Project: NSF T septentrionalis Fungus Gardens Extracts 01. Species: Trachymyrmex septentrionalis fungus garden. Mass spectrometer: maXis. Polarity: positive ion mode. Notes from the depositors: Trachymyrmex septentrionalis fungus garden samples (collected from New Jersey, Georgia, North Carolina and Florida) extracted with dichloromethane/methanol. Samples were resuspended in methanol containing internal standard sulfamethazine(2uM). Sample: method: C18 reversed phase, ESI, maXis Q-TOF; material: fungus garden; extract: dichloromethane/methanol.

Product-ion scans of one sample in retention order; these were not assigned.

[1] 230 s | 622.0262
209.0846: 12; 214.1214: 15; 229.0473: 10; 231.1635: 12; 245.0030: 12; 255.1404: 12; 270.0565: 11; 287.1190: 13; 290.1643: 11; 300.1884: 11; 325.1861: 11; 327.0662: 13; 333.1393: 11; 341.1725: 11; 344.1158: 10; 345.0951: 11; 366.1926: 11; 379.1707: 11; 423.2277: 10; 437.2982: 12; 448.6876: 13; 458.6830: 11; 490.1288: 11; 497.1523: 12; 497.9506: 19; 503.1577: 11; 517.1793: 12; 517.5893: 13; 558.0227: 14; 564.1921: 11; 585.1968: 10; 598.2504: 12; 601.2188: 10; 605.2960: 11; 620.3858: 11; 622.0297: 100.

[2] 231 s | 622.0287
211.1434: 10; 213.0950: 13; 231.0958: 11; 268.1436: 11; 273.1288: 9; 290.1123: 14; 312.1591: 13; 314.1783: 12; 329.1707: 9; 341.2032: 10; 343.0683: 10; 355.1443: 14; 365.1419: 12; 375.1500: 10; 413.0608: 10; 413.1946: 11; 416.1747: 11; 431.1742: 11; 446.1210: 11; 451.6849: 11; 453.1715: 10; 455.2237: 10; 464.2043: 11; 479.3007: 10; 486.9950: 10; 491.7482: 12; 498.2594: 13; 507.6644: 10; 527.1837: 11; 545.2935: 10; 553.2697: 9; 562.2458: 10; 587.7259: 12; 619.3495: 10; 620.3148: 10; 622.0328: 100.

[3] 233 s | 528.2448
189.1309: 7; 205.0777: 8; 215.1042: 7; 217.0754: 11; 223.1391: 8; 225.1638: 9; 235.0710: 9; 236.9693: 7; 243.1040: 13; 245.0786: 11; 249.0932: 7; 250.0791: 14; 254.0377: 7; 255.1258: 11; 260.1494: 8; 263.0606: 7; 274.2128: 7; 306.0765: 7; 311.1498: 7; 315.1537: 7; 321.1588: 24; 330.0900: 8; 349.1813: 8; 359.1795: 7; 369.2015: 7; 381.2173: 8; 387.1161: 7; 398.1614: 10; 415.1856: 8; 437.1945: 8; 446.0053: 7; 451.1848: 8; 455.1989: 7; 519.2169: 12; 526.3287: 15; 528.2421: 100.

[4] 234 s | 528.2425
217.1287: 6; 222.0863: 14; 227.1345: 6; 231.1635: 6; 241.0318: 7; 250.0270: 6; 250.0842: 11; 262.1525: 7; 264.1632: 7; 265.1589: 6; 275.0654: 7; 287.0606: 6; 292.0898: 8; 293.1577: 6; 295.1779: 6; 303.1630: 7; 321.1518: 10; 326.1363: 8; 327.1209: 6; 331.1397: 9; 341.2404: 7; 345.1210: 7; 347.3034: 8; 348.1196: 7; 360.1641: 8; 361.9687: 7; 398.1774: 16; 416.1064: 8; 453.2322: 6; 471.2680: 7; 472.2231: 6; 473.2126: 10; 474.2692: 6; 494.1064: 7; 525.2670: 7; 528.2409: 100.

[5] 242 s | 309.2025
181.0880: 10; 187.1458: 16; 193.0931: 11; 201.0142: 9; 205.1240: 14; 207.1164: 18; 210.1066: 22; 216.1268: 12; 217.1969: 10; 220.0977: 13; 222.1167: 8; 227.1023: 5; 228.1085: 14; 228.2350: 13; 229.1703: 12; 235.0866: 10; 236.0544: 16; 248.0905: 9; 251.0713: 11; 257.1553: 13; 261.2211: 17; 262.1128: 13; 263.1247: 16; 269.1303: 15; 275.0567: 5; 284.0401: 12; 285.1719: 9; 289.1335: 7; 291.1928: 9; 293.1649: 27; 299.0764: 12; 307.1531: 11; 309.2044: 100.

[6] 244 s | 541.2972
178.1048: 12; 187.1467: 15; 205.0771: 14; 209.0974: 17; 212.0516: 12; 217.1192: 22; 226.1590: 16; 233.0883: 12; 253.1205: 13; 255.1313: 12; 255.1767: 13; 256.1381: 15; 275.1133: 12; 277.1228: 12; 282.0533: 16; 285.1489: 13; 298.2177: 13; 334.1439: 17; 339.2060: 12; 363.2311: 14; 367.2175: 17; 369.0852: 12; 381.2094: 12; 385.1929: 15; 399.0952: 12; 408.0092: 15; 410.2616: 13; 421.1246: 12; 432.0193: 12; 449.2281: 16; 452.2744: 12; 483.2205: 15; 485.2792: 15; 501.2114: 12; 539.2755: 12; 541.2987: 100.

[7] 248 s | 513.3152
187.1473: 6; 197.1254: 5; 199.1502: 5; 201.9870: 5; 213.1255: 6; 226.0281: 4; 227.1122: 4; 239.1780: 5; 261.1312: 6; 271.2121: 5; 273.1262: 5; 293.1977: 4; 311.2039: 5; 317.2276: 5; 336.2419: 8; 345.2419: 4; 350.1363: 4; 354.2394: 5; 369.2428: 7; 392.1828: 4; 415.1812: 4; 425.1997: 4; 430.7594: 4; 433.2844: 5; 434.3140: 4; 449.2266: 4; 449.7733: 4; 453.2634: 14; 457.2179: 4; 461.7810: 4; 471.2284: 4; 493.2701: 6; 495.2429: 4; 497.2146: 4; 511.2994: 25; 513.3164: 100.

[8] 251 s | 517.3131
173.0964: 12; 189.1238: 12; 193.1787: 16; 197.1311: 18; 199.1543: 13; 207.1104: 17; 227.1094: 16; 237.1228: 14; 263.1255: 21; 267.1811: 21; 285.1844: 27; 289.2016: 12; 302.1455: 20; 303.1939: 12; 307.0768: 16; 309.1831: 14; 335.1992: 13; 391.2267: 15; 393.1838: 12; 404.2386: 13; 407.2407: 14; 408.2665: 14; 416.2661: 20; 417.2380: 12; 419.2507: 17; 421.2343: 13; 435.2552: 12; 461.2285: 15; 466.2544: 18; 481.3103: 14; 497.2567: 14; 499.3067: 17; 514.2264: 12; 515.2958: 57; 515.3281: 37; 517.3085: 100.

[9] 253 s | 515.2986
183.1163: 25; 189.1295: 37; 202.1370: 24; 203.1789: 24; 207.1696: 28; 225.0764: 34; 231.1391: 56; 241.1584: 37; 243.1737: 29; 245.1512: 25; 263.1517: 27; 271.1739: 27; 273.1355: 33; 291.1742: 29; 324.1884: 24; 327.0404: 26; 327.1979: 37; 333.1920: 27; 361.0181: 26; 373.1626: 28; 387.2699: 39; 389.1821: 25; 397.2414: 26; 406.2651: 25; 417.2775: 23; 445.2600: 23; 448.1246: 24; 471.1793: 24; 479.1375: 24; 495.2546: 40; 497.2814: 45; 499.2998: 42; 512.2953: 24; 513.2808: 66; 513.3156: 61; 515.2972: 100.

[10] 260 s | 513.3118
185.1338: 17; 197.1351: 21; 219.1363: 23; 235.1623: 16; 241.1192: 16; 245.1654: 16; 247.1289: 20; 281.2311: 14; 283.1395: 14; 290.1661: 15; 291.1748: 12; 300.1656: 16; 321.2615: 14; 329.1373: 15; 330.2009: 13; 343.1889: 16; 361.1972: 12; 371.2182: 15; 385.2654: 13; 401.9661: 13; 409.0766: 16; 423.2123: 14; 425.2747: 16; 451.2561: 16; 453.2569: 16; 455.2433: 21; 455.2757: 37; 457.2186: 15; 459.7752: 13; 464.2916: 13; 466.0825: 17; 468.2546: 18; 495.2472: 19; 497.2402: 17; 511.3047: 28; 513.3174: 100.

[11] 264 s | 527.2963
191.0803: 4; 194.0458: 4; 226.0054: 5; 228.1640: 4; 236.0415: 5; 247.0977: 5; 253.1883: 5; 281.1700: 4; 283.1654: 5; 315.1230: 4; 320.0743: 4; 339.1965: 4; 341.1654: 4; 348.0772: 4; 352.1964: 4; 369.1933: 4; 374.1728: 4; 382.1554: 4; 391.2333: 4; 403.2204: 4; 444.2576: 4; 453.2691: 5; 459.2258: 4; 466.1833: 4; 467.2718: 5; 469.2565: 100; 469.3210: 5; 470.2584: 34; 471.2645: 6; 485.2915: 5; 491.2163: 4; 493.2630: 4; 511.2995: 4; 525.1978: 4; 525.3138: 10; 527.2972: 73.

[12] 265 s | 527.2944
171.0636: 7; 220.0691: 6; 230.1128: 7; 231.1267: 7; 248.0577: 8; 263.2086: 8; 285.1787: 6; 286.1268: 7; 289.1435: 7; 290.1478: 6; 299.0890: 7; 321.2070: 12; 325.0259: 7; 330.1460: 7; 353.3082: 8; 362.1463: 7; 365.1577: 7; 365.2029: 7; 367.1454: 8; 367.2090: 8; 369.2887: 6; 429.1200: 7; 437.2611: 8; 449.0829: 7; 461.2547: 7; 466.1064: 6; 469.2560: 100; 470.2558: 14; 471.3006: 8; 476.7037: 6; 484.2068: 8; 495.2660: 6; 524.3053: 7; 525.2854: 25; 525.3429: 11; 527.2997: 37.

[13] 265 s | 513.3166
178.1294: 5; 179.1071: 5; 187.1100: 7; 207.1188: 6; 208.1540: 7; 211.1316: 8; 221.1489: 6; 222.1106: 5; 237.0599: 5; 250.1501: 5; 265.1971: 6; 283.1701: 6; 287.1663: 6; 300.1601: 7; 348.9304: 7; 372.2123: 7; 400.0482: 5; 402.2112: 5; 405.2824: 6; 410.3391: 5; 419.1591: 5; 429.2637: 6; 434.9365: 6; 435.2757: 6; 441.3024: 7; 453.2616: 28; 454.2670: 14; 455.2660: 8; 459.2479: 6; 479.2333: 6; 493.2502: 5; 495.2643: 7; 497.2949: 7; 499.2956: 6; 511.2991: 48; 513.3155: 100.

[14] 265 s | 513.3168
185.1221: 5; 186.1344: 6; 187.1375: 5; 200.0950: 6; 203.0767: 7; 211.1250: 6; 215.1129: 7; 219.1426: 7; 227.0894: 6; 231.1373: 5; 233.1154: 5; 235.0948: 5; 249.0478: 9; 279.0542: 6; 293.1559: 5; 303.1918: 10; 307.1422: 6; 311.1635: 5; 318.0731: 7; 323.1331: 5; 342.1009: 5; 343.2160: 5; 350.1469: 5; 355.2245: 6; 402.2554: 5; 413.2934: 7; 419.2370: 5; 423.2802: 6; 437.2495: 5; 453.2640: 12; 455.2796: 6; 456.3025: 8; 462.2985: 5; 467.2336: 7; 511.2948: 52; 513.3176: 100.

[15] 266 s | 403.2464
169.0997: 19; 172.1180: 18; 179.1138: 16; 189.1262: 30; 191.1096: 15; 195.1172: 19; 207.0807: 23; 221.1473: 13; 233.1781: 19; 241.1067: 17; 244.0935: 18; 255.1751: 15; 267.1781: 18; 268.1312: 14; 271.1946: 15; 275.1000: 14; 279.2137: 19; 282.0180: 15; 288.2234: 15; 289.1919: 33; 298.1134: 16; 317.0965: 20; 324.2011: 14; 325.2014: 18; 327.2229: 15; 331.2040: 22; 332.6754: 15; 349.2138: 24; 350.2163: 18; 366.2062: 20; 367.2220: 36; 368.2270: 13; 383.1610: 20; 385.2427: 24; 385.3139: 14; 403.2441: 100.

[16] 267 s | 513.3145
188.1224: 13; 193.1580: 16; 202.1367: 17; 229.2094: 13; 230.1105: 16; 231.1349: 20; 242.1942: 18; 248.1647: 17; 255.1346: 15; 255.1837: 15; 263.1247: 15; 269.1770: 14; 277.1584: 14; 279.1264: 15; 281.1165: 13; 283.0827: 17; 285.1428: 16; 289.1030: 23; 325.2103: 15; 328.1534: 15; 343.2350: 24; 355.2335: 13; 375.2273: 15; 426.1479: 14; 451.2905: 18; 453.2651: 20; 454.2249: 14; 464.2817: 15; 467.2897: 19; 469.2236: 15; 493.2283: 13; 494.3069: 13; 498.3043: 24; 511.2544: 18; 511.2987: 73; 513.3112: 100.

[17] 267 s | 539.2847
199.1146: 22; 243.1353: 17; 245.0839: 16; 253.0928: 13; 255.1337: 20; 277.1280: 32; 287.1201: 19; 288.2111: 17; 290.1450: 12; 293.1041: 14; 298.1499: 14; 321.1851: 12; 323.1003: 13; 335.1321: 20; 338.1412: 19; 339.2355: 18; 341.1176: 14; 359.2251: 13; 364.1643: 12; 383.2621: 12; 384.2711: 13; 411.2496: 12; 412.7041: 17; 417.2533: 12; 421.2487: 12; 422.7597: 17; 437.2779: 15; 438.0734: 14; 443.2762: 12; 452.2273: 13; 484.2528: 12; 490.2545: 12; 507.1688: 18; 530.3095: 12; 537.2917: 15; 539.2868: 100.

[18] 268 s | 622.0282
203.0764: 13; 203.1093: 9; 227.1365: 10; 231.1633: 11; 293.1657: 9; 299.2016: 10; 325.1410: 10; 338.1102: 12; 362.1244: 10; 369.1689: 9; 401.2151: 10; 406.7660: 9; 451.2597: 9; 457.3365: 10; 462.1245: 9; 466.2643: 9; 471.2366: 9; 476.1822: 9; 489.2853: 10; 499.6998: 10; 503.2903: 10; 507.2716: 12; 515.3226: 10; 516.2551: 10; 521.2327: 11; 529.2416: 14; 536.1860: 10; 560.2288: 13; 561.2647: 12; 587.2687: 11; 603.2795: 11; 605.2740: 12; 619.2422: 10; 619.3033: 10; 619.3602: 23; 622.0271: 100.

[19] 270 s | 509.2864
191.1090: 8; 199.1499: 10; 202.0922: 9; 215.1428: 8; 217.1608: 13; 233.0917: 9; 243.1448: 9; 259.1243: 9; 263.1393: 12; 269.1534: 10; 287.1278: 8; 290.1423: 12; 293.0513: 10; 295.1584: 13; 308.1325: 11; 313.1212: 8; 313.2197: 9; 331.1993: 10; 341.2216: 10; 351.1894: 13; 354.2178: 9; 363.2152: 10; 368.0979: 8; 377.1820: 8; 413.2481: 12; 431.2804: 8; 433.9389: 9; 438.3069: 10; 451.2372: 38; 452.2469: 34; 453.2535: 26; 454.2611: 11; 455.2871: 9; 491.2431: 8; 507.2833: 9; 509.2880: 100.

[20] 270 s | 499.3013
183.1705: 26; 187.1083: 27; 187.1459: 50; 195.0741: 38; 201.1684: 30; 215.1388: 38; 225.0518: 30; 231.1025: 26; 235.0927: 30; 247.1703: 67; 263.1859: 35; 267.0895: 29; 271.1634: 31; 289.1891: 47; 297.2002: 30; 299.2837: 32; 303.2108: 30; 311.2320: 28; 313.2600: 30; 337.2526: 100; 346.2167: 32; 355.2750: 40; 383.2255: 40; 393.2168: 29; 398.3008: 41; 401.2699: 29; 403.2376: 27; 420.0660: 32; 437.2983: 31; 442.2097: 26; 465.3038: 30; 469.2086: 30; 481.2530: 32; 485.3247: 38; 497.3004: 37; 499.2992: 59.

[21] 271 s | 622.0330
193.0566: 7; 239.1367: 9; 243.1373: 7; 253.0461: 12; 257.1541: 7; 271.9733: 8; 313.1246: 8; 319.0774: 8; 321.0505: 8; 371.2160: 9; 372.2162: 8; 393.0940: 7; 403.1353: 7; 405.1821: 8; 406.9567: 12; 421.2760: 9; 429.2889: 7; 452.2924: 12; 456.7006: 9; 457.2218: 7; 461.2316: 11; 485.0567: 7; 490.2430: 8; 499.1824: 8; 506.8349: 10; 509.0449: 8; 513.3102: 7; 517.1804: 8; 553.3204: 8; 567.3250: 11; 585.2874: 7; 586.3179: 8; 603.2985: 7; 607.3229: 8; 619.3349: 17; 622.0357: 100.

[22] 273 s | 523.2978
207.1304: 31; 229.1227: 30; 235.1691: 37; 239.1200: 28; 247.2106: 30; 251.1213: 27; 255.1296: 31; 283.2030: 44; 284.0919: 28; 287.2033: 39; 294.1641: 35; 297.1458: 28; 308.0825: 30; 309.2310: 34; 313.1953: 32; 339.1993: 45; 350.8753: 34; 352.2227: 28; 364.2486: 41; 394.1776: 28; 399.0410: 29; 402.2347: 53; 434.6632: 35; 439.2705: 28; 441.2938: 29; 442.2999: 29; 445.2279: 29; 461.2862: 34; 464.2864: 32; 467.2735: 58; 471.2816: 32; 487.2143: 36; 502.3119: 36; 503.1717: 32; 521.2493: 100; 521.3048: 37.

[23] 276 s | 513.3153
187.0708: 17; 211.1430: 15; 220.0202: 14; 221.0861: 16; 225.1631: 15; 234.1230: 14; 243.1409: 16; 247.1469: 16; 267.1680: 19; 288.2509: 22; 307.2003: 14; 311.1200: 15; 316.1961: 15; 328.2049: 14; 339.1722: 14; 340.2211: 15; 351.1854: 15; 358.0703: 20; 375.2584: 14; 385.1638: 23; 393.2063: 22; 405.2487: 19; 438.3317: 20; 445.2108: 17; 448.1281: 14; 451.2995: 14; 461.2170: 14; 461.2786: 15; 462.1974: 14; 463.2412: 23; 468.2577: 15; 495.2155: 15; 497.2877: 16; 510.2495: 34; 511.3144: 41; 513.3126: 100.

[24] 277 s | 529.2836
183.1201: 26; 195.1185: 27; 223.0909: 27; 223.1899: 31; 239.1812: 44; 243.1795: 26; 249.1294: 27; 253.1617: 45; 253.1944: 35; 260.1302: 35; 261.0221: 31; 269.1500: 29; 283.2031: 31; 308.1746: 26; 312.0961: 28; 318.1252: 29; 323.2411: 31; 347.0315: 26; 353.1635: 26; 360.1862: 28; 365.1447: 26; 399.1954: 32; 423.2434: 29; 430.2730: 28; 445.2515: 26; 445.6914: 36; 465.2594: 38; 469.3716: 27; 480.2605: 26; 495.2258: 37; 500.2523: 30; 509.3073: 26; 511.2768: 42; 526.2768: 31; 527.2949: 100; 527.3361: 64.

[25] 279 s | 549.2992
189.1343: 18; 204.1171: 12; 212.9890: 15; 225.1358: 10; 227.1438: 13; 241.1515: 10; 249.1256: 15; 255.0607: 11; 263.1246: 11; 265.0824: 12; 267.2083: 14; 282.1491: 20; 290.1721: 11; 309.1205: 13; 310.2317: 13; 330.1755: 11; 336.2077: 14; 360.0901: 13; 362.2102: 19; 392.2220: 15; 399.2172: 13; 407.1006: 12; 424.2119: 13; 425.2948: 13; 429.2644: 16; 431.2729: 11; 436.2947: 13; 456.1552: 13; 463.1711: 11; 465.2646: 11; 471.2658: 15; 515.2858: 18; 546.3127: 14; 547.2554: 13; 547.3323: 19; 549.2963: 100.

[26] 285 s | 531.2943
195.1123: 21; 195.1345: 22; 201.1612: 27; 203.1074: 19; 211.1478: 20; 213.1251: 27; 233.1167: 19; 234.0766: 27; 239.1418: 18; 243.1343: 62; 245.1245: 25; 255.0227: 19; 267.1378: 18; 272.1291: 18; 273.1756: 18; 280.0944: 36; 297.1804: 19; 315.1167: 18; 316.0526: 21; 319.2191: 22; 341.2422: 19; 344.2557: 23; 345.2227: 19; 359.1959: 18; 445.7493: 18; 452.2437: 18; 453.2942: 27; 457.2976: 20; 467.2251: 20; 467.2767: 46; 496.3168: 20; 510.3307: 20; 515.2579: 19; 515.2939: 32; 529.2789: 30; 529.3239: 100.

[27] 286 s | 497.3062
172.1250: 45; 175.0816: 51; 191.0739: 43; 192.1092: 37; 199.1078: 38; 199.1516: 75; 202.9803: 42; 209.1150: 40; 211.1517: 58; 215.1395: 56; 215.1769: 56; 217.0965: 52; 245.1503: 47; 245.1894: 69; 249.1578: 49; 259.1718: 84; 261.0840: 42; 269.2199: 48; 273.1491: 43; 275.1330: 84; 297.2135: 57; 309.1806: 57; 337.1752: 57; 340.2344: 39; 345.2753: 62; 349.1788: 41; 359.1945: 45; 369.2752: 69; 387.2784: 75; 397.2715: 100; 398.2639: 56; 436.3208: 38; 440.2477: 53; 453.2986: 41; 470.1620: 45; 483.3100: 62.

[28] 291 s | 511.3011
177.1687: 9; 184.1281: 6; 204.0743: 10; 211.1513: 19; 220.2232: 11; 231.1398: 7; 232.1790: 6; 239.1797: 7; 245.1833: 6; 249.1116: 9; 258.1921: 6; 259.1268: 8; 265.1572: 7; 273.1248: 7; 274.1514: 7; 308.2061: 8; 310.2003: 10; 311.1393: 7; 319.9459: 7; 343.0130: 7; 363.1858: 7; 375.2600: 7; 397.3061: 13; 422.1724: 7; 425.2940: 7; 453.2566: 24; 453.3153: 8; 454.2651: 18; 455.2761: 11; 455.3023: 9; 473.1781: 8; 476.2586: 7; 497.2747: 6; 509.2431: 6; 509.3079: 11; 511.3022: 100.

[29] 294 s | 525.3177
200.0835: 11; 201.1573: 11; 211.0594: 8; 232.1718: 12; 259.1571: 10; 260.1317: 10; 271.2006: 14; 273.1532: 10; 285.1888: 11; 301.2107: 14; 307.1896: 14; 311.2078: 14; 329.1715: 13; 332.8888: 8; 335.2356: 8; 342.2385: 10; 346.1672: 10; 357.2252: 9; 362.0316: 9; 368.0932: 8; 369.1266: 10; 400.2521: 10; 405.2298: 11; 411.2843: 9; 424.2807: 12; 443.2761: 11; 445.2263: 8; 465.2533: 10; 476.2492: 8; 491.2190: 8; 507.2264: 8; 507.2874: 13; 508.3355: 10; 522.2084: 10; 523.3026: 61; 525.3116: 100.

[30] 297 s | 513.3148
185.1221: 5; 187.1132: 8; 190.0957: 7; 191.1716: 6; 197.0899: 6; 199.1056: 7; 209.1079: 6; 221.0724: 8; 229.0818: 8; 235.0986: 6; 236.0556: 6; 245.1247: 6; 253.2031: 6; 257.1472: 6; 261.0758: 7; 267.1770: 6; 274.0488: 6; 284.1768: 6; 305.1506: 7; 326.2132: 6; 329.1778: 6; 361.2881: 5; 408.7056: 8; 431.2724: 6; 440.3392: 6; 451.3004: 14; 457.3068: 8; 467.2741: 7; 471.3043: 6; 483.2329: 6; 495.2819: 11; 499.2547: 6; 499.3026: 6; 510.2896: 7; 511.3021: 9; 513.3192: 100.

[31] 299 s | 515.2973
207.0552: 11; 217.1185: 11; 264.1192: 10; 269.1877: 9; 270.1385: 13; 271.1350: 18; 276.1640: 9; 287.0521: 9; 295.1089: 10; 295.1681: 11; 297.1731: 10; 315.1927: 11; 321.1919: 9; 331.1598: 9; 341.1706: 9; 347.1868: 9; 351.2006: 11; 353.2167: 11; 390.2021: 10; 417.2791: 9; 423.2480: 9; 434.2689: 12; 453.2979: 13; 463.2686: 12; 464.3018: 9; 469.2715: 10; 479.2878: 12; 481.2966: 18; 495.2715: 11; 495.3137: 10; 497.3151: 10; 499.2596: 11; 499.3035: 11; 499.3421: 12; 513.3195: 100; 515.3042: 59.

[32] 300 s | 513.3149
189.0987: 13; 195.1140: 16; 199.1222: 14; 205.1221: 16; 209.0836: 13; 211.1441: 14; 212.1550: 16; 225.1293: 14; 231.1946: 18; 237.1588: 15; 243.1405: 14; 255.1048: 14; 273.1418: 21; 314.9788: 14; 321.0657: 18; 345.1275: 13; 357.2016: 16; 365.2102: 20; 375.1960: 13; 387.2716: 14; 414.0945: 14; 414.3121: 14; 429.2248: 16; 431.2696: 15; 442.2817: 13; 448.2539: 13; 454.2595: 13; 455.2643: 13; 468.2775: 15; 477.2513: 19; 479.2870: 16; 493.2635: 16; 511.1988: 14; 511.2957: 30; 511.3449: 26; 513.3125: 100.

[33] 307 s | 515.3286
179.1052: 15; 187.1212: 10; 197.1396: 10; 211.1795: 13; 215.1464: 9; 227.1469: 11; 229.1154: 9; 231.1690: 16; 249.1247: 8; 261.1521: 11; 264.0633: 11; 264.1888: 9; 265.2003: 9; 281.2251: 9; 282.1163: 9; 333.1601: 8; 335.2332: 9; 341.1703: 8; 387.2159: 8; 388.1028: 10; 389.2252: 8; 395.2657: 9; 404.2902: 8; 405.1525: 8; 415.2807: 10; 449.2256: 9; 457.2855: 10; 477.2914: 9; 495.2672: 9; 495.3088: 12; 495.3418: 9; 499.3100: 22; 503.2266: 8; 513.2813: 11; 513.3196: 17; 515.3315: 100.

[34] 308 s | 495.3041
195.1312: 16; 197.1332: 15; 199.0729: 17; 219.1742: 17; 225.1247: 16; 226.1676: 15; 233.0527: 15; 256.1492: 17; 257.1530: 19; 266.1609: 15; 272.9253: 19; 281.2062: 19; 284.0614: 17; 284.1694: 15; 285.1332: 20; 305.1772: 17; 309.2204: 15; 337.2577: 23; 349.1402: 15; 371.1893: 20; 374.3114: 17; 377.2506: 15; 386.1576: 19; 407.3410: 17; 415.2392: 21; 415.3181: 16; 417.2104: 18; 421.3096: 18; 433.2221: 15; 437.2614: 68; 438.2737: 40; 439.2835: 24; 457.3177: 16; 493.2830: 30; 493.3479: 22; 495.3046: 100.

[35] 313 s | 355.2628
173.1267: 10; 174.1376: 7; 175.1386: 5; 184.1193: 8; 187.1453: 6; 190.1242: 6; 191.1135: 6; 195.1013: 6; 199.1469: 9; 201.1599: 14; 202.1679: 8; 213.1600: 13; 214.1293: 5; 223.1468: 6; 224.1526: 11; 225.1682: 8; 227.1424: 9; 228.1768: 6; 229.1583: 16; 236.1611: 6; 239.1793: 13; 256.1752: 7; 256.2195: 6; 257.1855: 8; 276.1282: 9; 277.1937: 13; 279.2137: 10; 295.2050: 28; 319.2462: 22; 320.2402: 16; 321.2496: 10; 337.1574: 5; 337.2521: 69; 338.2505: 8; 353.1870: 5; 355.2651: 100.

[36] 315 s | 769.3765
345.1676: 3; 365.1002: 14; 365.1897: 4; 367.2448: 83; 368.2495: 22; 369.2033: 4; 373.2339: 4; 377.2359: 3; 383.2725: 4; 395.0707: 13; 396.0751: 4; 401.2168: 3; 410.0947: 7; 411.0883: 4; 419.2566: 3; 421.6585: 5; 425.1196: 100; 426.1231: 29; 443.1132: 3; 443.1352: 4; 455.1935: 4; 460.7222: 3; 466.0268: 3; 482.2201: 3; 507.2735: 4; 527.0870: 3; 540.8262: 4; 545.2529: 4; 547.1793: 4; 576.1802: 3; 577.7487: 4; 586.7164: 3; 689.1854: 3; 701.3540: 3; 742.1662: 3; 767.4173: 5.

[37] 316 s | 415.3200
169.0995: 12; 175.1133: 9; 183.1176: 9; 185.1328: 9; 187.1131: 26; 195.1176: 26; 197.1284: 9; 199.1481: 15; 201.1188: 9; 201.1623: 14; 202.1786: 11; 203.1774: 30; 209.0085: 11; 211.1485: 11; 213.1652: 18; 225.1634: 14; 227.1490: 15; 229.1598: 12; 241.1921: 9; 243.2098: 10; 267.1723: 14; 270.1937: 12; 277.1965: 16; 281.2354: 11; 287.2008: 17; 288.2008: 14; 289.1865: 9; 297.1507: 9; 324.2361: 13; 341.2408: 13; 361.2818: 11; 379.2960: 19; 380.3023: 23; 397.3074: 58; 398.3193: 13; 415.3175: 100.

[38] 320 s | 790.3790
249.1108: 4; 267.1219: 59; 268.1238: 6; 369.1735: 3; 387.1794: 100; 388.1840: 27; 389.1926: 3; 404.1969: 3; 409.1629: 45.

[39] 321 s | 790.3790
263.0924: 3; 267.1215: 37; 268.1290: 8; 281.1005: 8; 369.1707: 2; 387.1798: 100; 388.1832: 26; 389.1898: 3; 409.1612: 44.

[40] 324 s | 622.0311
249.2102: 12; 252.0497: 9; 280.2341: 8; 291.1484: 9; 309.2675: 16; 331.1655: 8; 377.6810: 10; 397.0182: 9; 429.3398: 8; 431.0411: 8; 434.1466: 8; 437.0375: 8; 446.2109: 11; 470.6972: 14; 484.7964: 9; 487.0086: 9; 488.2689: 8; 505.2618: 9; 506.3571: 9; 517.1686: 9; 520.6375: 9; 523.3458: 8; 523.9897: 10; 525.1190: 9; 534.7673: 9; 537.6802: 9; 541.4072: 12; 545.2651: 12; 550.6044: 13; 561.3215: 8; 569.2421: 11; 619.3211: 10; 619.3422: 13; 620.2970: 10; 620.3710: 13; 622.0288: 100.
